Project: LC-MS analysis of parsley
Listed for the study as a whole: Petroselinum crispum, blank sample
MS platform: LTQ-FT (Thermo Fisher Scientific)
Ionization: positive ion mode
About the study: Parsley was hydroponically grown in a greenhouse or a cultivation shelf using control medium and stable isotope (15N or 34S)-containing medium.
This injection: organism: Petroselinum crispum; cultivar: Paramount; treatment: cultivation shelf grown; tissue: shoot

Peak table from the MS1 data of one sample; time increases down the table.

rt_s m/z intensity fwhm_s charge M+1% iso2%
6216 959.679 8.2e4 171 - - -
6216 597.395 7.8e4 15 1 50 -
6216 481.135 7.4e4 73 - - -
6216 518.464 7.3e4 75 - - -
6216 394.907 6.8e4 10 - - -
6216 610.568 6.4e4 71 - - -
6216 613.692 6.4e4 63 - - -
6216 847.067 6.3e4 86 - - -
6216 425.283 5.8e4 10 - - -
6216 368.582 5.5e4 13 - - -
6216 634.420 5.4e4 56 - - -
6216 460.723 5.3e4 10 - - -
6216 519.587 5.0e4 68 - - -
6216 845.077 5.0e4 55 - - -
6216 671.965 4.9e4 74 - - -
6216 520.715 4.8e4 69 - - -
6216 480.492 4.5e4 38 - - -
6216 481.779 4.3e4 75 - - -
6216 450.505 4.1e4 77 - - -
6216 599.243 3.9e4 22 3 98 -
6216 629.385 3.7e4 43 - - -
6218 552.861 1.2e5 20 - - -
6218 560.322 8.4e4 73 - - -
6218 1166.830 7.3e4 13 - - -
6218 846.071 5.9e4 77 - - -
6218 632.410 5.3e4 37 - - -
6218 839.165 5.3e4 101 - - -
6218 483.722 4.8e4 77 - - -
6218 479.851 4.7e4 65 - - -
6218 615.792 4.3e4 66 - - -
6218 368.576 4.3e4 19 - - -
6218 559.451 4.1e4 68 - - -
6218 564.719 4.0e4 55 - - -
6220 688.422 5.9e4 17 - - -
6221 633.416 1.1e5 42 - - -
6221 640.406 6.8e4 9 - - -
6223 656.380 9.9e4 10 - - -
6223 665.406 4.7e4 30 - - -
6223 825.535 3.8e4 19 - - -
6225 649.411 1.4e5 43 - - -
6225 663.390 3.8e4 39 - - -
6227 502.611 8.2e4 14 - - -
6227 675.750 7.9e4 77 - - -
6227 518.838 5.9e4 71 - - -
6227 1105.706 5.6e4 11 - - -
6227 394.911 5.2e4 14 - - -
6227 921.433 4.8e4 9 - - -
6227 674.483 4.3e4 68 - - -
6227 425.288 3.7e4 18 - - -
6227 582.403 3.7e4 31 - - -
6229 751.772 4.6e4 68 - - -
6229 483.072 4.1e4 101 - - -
6231 552.860 1.0e5 14 - - -
6231 1165.826 7.5e4 18 - - -
6231 599.446 6.7e4 32 1 32 -
6231 789.790 6.6e4 7 - - -
6231 966.121 5.0e4 66 - - -
6231 599.572 4.5e4 18 1 55 -
6231 1167.833 4.2e4 24 - - -
6232 691.064 1.1e5 14 - - -
6232 561.196 9.0e4 95 - - -
6232 1127.636 7.4e4 70 - - -
6232 119.885 7.2e4 12 - - -
6232 502.598 5.9e4 12 - - -
6232 1125.873 5.5e4 31 - - -
6232 482.102 4.8e4 71 - - -
6232 643.401 4.5e4 19 1 53 -
6232 520.338 3.9e4 60 - - -
6232 480.492 3.9e4 33 - - -
6234 661.411 1.3e5 41 1 43 14
6234 552.869 1.2e5 10 - - -
6234 779.525 4.0e4 16 - - -
6234 460.726 3.9e4 12 - - -
6236 617.411 7.8e4 11 - - -
6236 650.415 7.4e4 43 - - -
6236 1166.830 5.6e4 18 - - -
6236 921.444 4.6e4 12 - - -
6236 1353.995 4.2e4 60 - - -
6236 688.422 4.2e4 26 1 70 -
6236 1343.883 4.1e4 52 - - -
6236 1348.918 4.1e4 39 - - -
6237 691.091 1.1e5 13 - - -
6237 789.815 6.2e4 13 - - -
6237 1219.877 4.2e4 31 - - -
6237 368.590 4.0e4 24 - - -
6237 460.734 3.7e4 22 - - -
6239 633.417 7.6e4 19 - - -
6242 502.637 4.7e4 33 - - -
6244 614.324 1.1e5 10 - - -
6244 552.892 9.2e4 18 - - -
6244 691.113 9.1e4 8 - - -
6244 502.631 6.1e4 26 - - -
6244 789.829 5.8e4 20 - - -
6244 394.927 4.0e4 20 - - -
6246 1105.734 4.6e4 23 - - -
6246 921.453 3.8e4 25 - - -
6248 614.338 8.6e4 19 - - -
6248 552.908 7.8e4 12 - - -
6248 505.320 6.7e4 13 1 39 -
6248 502.645 5.4e4 12 - - -
